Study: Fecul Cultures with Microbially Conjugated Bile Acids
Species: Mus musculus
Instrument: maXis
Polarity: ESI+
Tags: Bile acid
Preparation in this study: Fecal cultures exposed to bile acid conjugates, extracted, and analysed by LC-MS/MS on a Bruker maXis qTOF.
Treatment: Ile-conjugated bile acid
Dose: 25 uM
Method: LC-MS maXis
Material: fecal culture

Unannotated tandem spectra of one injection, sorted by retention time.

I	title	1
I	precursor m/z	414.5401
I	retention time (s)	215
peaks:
> 102.0552  18
> 110.0701  39
> 120.0809  22
> 129.1002  21
> 181.0610  29
> 217.0798  51
> 226.1176  18
> 245.0780  16
> 263.1383  100
> 264.1454  17

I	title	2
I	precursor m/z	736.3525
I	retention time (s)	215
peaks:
> 143.1246  9
> 203.1158  17
> 217.0989  8
> 231.1002  18
> 263.1403  100
> 264.1335  18
> 264.1557  14
> 344.1938  10
> 400.2181  12
> 475.1865  11

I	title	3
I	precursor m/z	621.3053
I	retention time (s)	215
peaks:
> 120.0849  15
> 147.0759  9
> 217.0823  17
> 235.1168  10
> 243.1405  10
> 244.1054  9
> 245.0760  47
> 263.1423  100
> 264.1519  20
> 400.2030  10

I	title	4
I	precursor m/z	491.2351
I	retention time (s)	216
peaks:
> 110.0688  18
> 140.0662  23
> 168.0600  16
> 185.0877  16
> 203.0979  62
> 217.0802  24
> 231.0933  17
> 245.0713  34
> 263.1331  100
> 264.1390  16

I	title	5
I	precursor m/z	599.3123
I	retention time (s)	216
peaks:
> 173.0884  15
> 185.1620  100
> 213.1547  70
> 214.1570  14
> 216.0967  20
> 219.1316  43
> 324.1547  21
> 333.1708  24
> 342.1956  14
> 429.2286  16

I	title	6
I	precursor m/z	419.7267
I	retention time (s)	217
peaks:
> 155.0784  33
> 169.1283  59
> 185.0880  13
> 197.1209  20
> 212.0975  19
> 215.1345  100
> 230.1095  21
> 258.1029  14
> 272.1545  14
> 338.1281  17

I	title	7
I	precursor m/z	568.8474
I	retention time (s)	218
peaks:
> 86.0933  5
> 156.0713  5
> 201.0763  6
> 213.0823  8
> 213.1245  5
> 230.1126  100
> 231.1149  11
> 328.2187  6
> 339.1896  8
> 468.2461  16

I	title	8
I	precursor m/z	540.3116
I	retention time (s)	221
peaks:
> 200.1427  88
> 201.1435  18
> 215.1393  100
> 216.1283  20
> 228.1265  31
> 263.1364  21
> 308.1945  31
> 316.1783  19
> 409.2443  17
> 537.2836  18

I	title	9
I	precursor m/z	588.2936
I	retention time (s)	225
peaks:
> 110.0698  5
> 129.0974  7
> 136.0731  5
> 166.0803  10
> 197.1243  9
> 209.0932  6
> 244.1236  6
> 263.1352  100
> 264.1429  18
> 378.1967  8

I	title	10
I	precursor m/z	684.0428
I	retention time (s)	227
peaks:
> 147.0727  6
> 185.1619  20
> 186.1657  5
> 213.1563  20
> 217.1156  100
> 218.1206  11
> 263.1341  6
> 318.1696  7
> 319.1678  6
> 327.1922  6

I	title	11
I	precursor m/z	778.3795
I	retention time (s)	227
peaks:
> 136.0779  9
> 244.1262  100
> 245.1239  14
> 357.1767  15
> 375.0243  8
> 419.1880  8
> 431.2299  10
> 525.2626  7
> 535.8213  7
> 548.2725  7

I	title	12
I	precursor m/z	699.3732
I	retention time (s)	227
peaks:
> 155.0833  4
> 243.1326  6
> 256.1319  5
> 284.1231  29
> 285.1251  3
> 397.2093  7
> 415.2196  100
> 416.2242  19
> 417.2281  4
> 514.2930  5

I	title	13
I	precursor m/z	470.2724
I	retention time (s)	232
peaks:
> 86.0941  4
> 120.0799  12
> 127.0834  8
> 155.0793  11
> 229.1520  100
> 230.1559  10
> 231.1543  5
> 342.1974  5
> 410.2514  10
> 467.2723  6

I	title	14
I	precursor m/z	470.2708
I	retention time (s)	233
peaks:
> 120.0757  12
> 127.0825  8
> 129.0982  9
> 136.0693  8
> 155.0784  21
> 183.1100  8
> 229.1502  100
> 230.1546  11
> 382.2475  8
> 409.1663  7

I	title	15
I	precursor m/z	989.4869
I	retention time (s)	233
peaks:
> 212.1014  12
> 229.1502  13
> 230.1552  6
> 440.2459  100
> 441.2499  34
> 522.2515  10
> 550.2478  9
> 551.2526  5
> 761.3320  8
> 989.4941  28

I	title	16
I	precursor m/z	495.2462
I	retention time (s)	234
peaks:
> 120.0847  18
> 207.1129  80
> 212.1008  55
> 229.1169  19
> 229.1529  100
> 230.1578  13
> 233.1301  12
> 235.1061  36
> 279.1630  13
> 437.1662  28

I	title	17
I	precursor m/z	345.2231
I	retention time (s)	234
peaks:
> 110.0708  87
> 138.0665  8
> 178.1348  28
> 183.1493  12
> 206.1287  9
> 223.1544  100
> 224.1600  14
> 229.1540  24
> 251.1499  66
> 252.1568  9

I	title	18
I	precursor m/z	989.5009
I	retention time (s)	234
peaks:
> 212.0770  8
> 212.1087  19
> 229.1585  21
> 437.1700  9
> 440.1416  19
> 440.2575  100
> 441.1695  8
> 441.2477  19
> 550.2123  11
> 550.2451  17

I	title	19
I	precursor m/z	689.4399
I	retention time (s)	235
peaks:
> 110.0710  14
> 183.1543  10
> 211.1459  8
> 223.1594  32
> 229.1582  100
> 230.1657  8
> 251.1563  46
> 252.1575  8
> 439.2980  19
> 461.3047  6

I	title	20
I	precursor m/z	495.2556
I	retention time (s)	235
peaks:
> 162.0917  12
> 184.1074  14
> 207.1110  72
> 208.1116  12
> 212.0989  29
> 229.1521  100
> 230.1598  11
> 235.1049  28
> 437.1693  18
> 440.2515  14

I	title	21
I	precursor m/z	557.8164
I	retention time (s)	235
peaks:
> 136.0774  15
> 155.0809  27
> 197.1289  20
> 215.1388  100
> 216.1509  14
> 249.1600  19
> 272.1604  52
> 284.1334  22
> 385.2206  14
> 534.2665  17

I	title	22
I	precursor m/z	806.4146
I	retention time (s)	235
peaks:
> 120.0831  13
> 245.1281  100
> 246.1377  12
> 318.1766  12
> 392.1712  12
> 489.2096  32
> 489.2834  30
> 560.2610  12
> 562.3573  12
> 806.4251  12

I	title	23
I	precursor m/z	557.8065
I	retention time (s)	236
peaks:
> 136.0775  15
> 155.0838  33
> 215.1452  100
> 216.1410  22
> 249.1697  18
> 258.0907  13
> 258.1201  16
> 272.1302  17
> 272.1685  49
> 284.1261  13

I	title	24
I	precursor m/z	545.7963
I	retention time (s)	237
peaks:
> 120.0782  19
> 129.0950  24
> 143.1172  36
> 171.1045  20
> 217.1301  100
> 218.1297  31
> 245.1193  50
> 326.1669  17
> 351.1924  20
> 460.7337  19

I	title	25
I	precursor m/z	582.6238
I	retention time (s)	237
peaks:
> 120.0823  22
> 129.0960  16
> 136.0710  14
> 185.1637  20
> 217.1398  14
> 229.1457  28
> 244.1236  24
> 263.1315  100
> 264.1370  21
> 395.1877  15

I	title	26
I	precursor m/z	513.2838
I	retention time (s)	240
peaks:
> 120.0771  8
> 171.1436  21
> 199.1440  21
> 245.1116  100
> 246.1145  12
> 342.1713  13
> 355.1595  6
> 427.2614  8
> 455.2643  16
> 472.2801  9

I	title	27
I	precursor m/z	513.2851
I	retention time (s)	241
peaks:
> 171.1468  20
> 199.1403  6
> 209.0894  6
> 217.1330  6
> 227.0999  8
> 245.1110  100
> 246.1157  10
> 342.1776  10
> 427.2620  6
> 455.2617  15

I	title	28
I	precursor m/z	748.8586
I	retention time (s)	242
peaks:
> 166.0840  5
> 195.0697  5
> 196.0570  8
> 259.0743  6
> 263.1374  100
> 264.1413  26
> 277.0816  30
> 392.1747  9
> 588.3127  5
> 748.8694  5

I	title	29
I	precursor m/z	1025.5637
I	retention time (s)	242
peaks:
> 245.1016  11
> 373.1649  10
> 456.2599  17
> 583.3123  26
> 781.4507  35
> 782.4640  23
> 827.4191  56
> 828.4298  31
> 829.4532  11
> 1025.5663  100

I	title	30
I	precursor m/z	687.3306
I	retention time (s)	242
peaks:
> 212.1010  15
> 213.1188  14
> 217.0793  8
> 229.1528  100
> 230.1546  6
> 288.1149  7
> 343.1862  6
> 440.2484  53
> 441.2500  10
> 534.2191  6
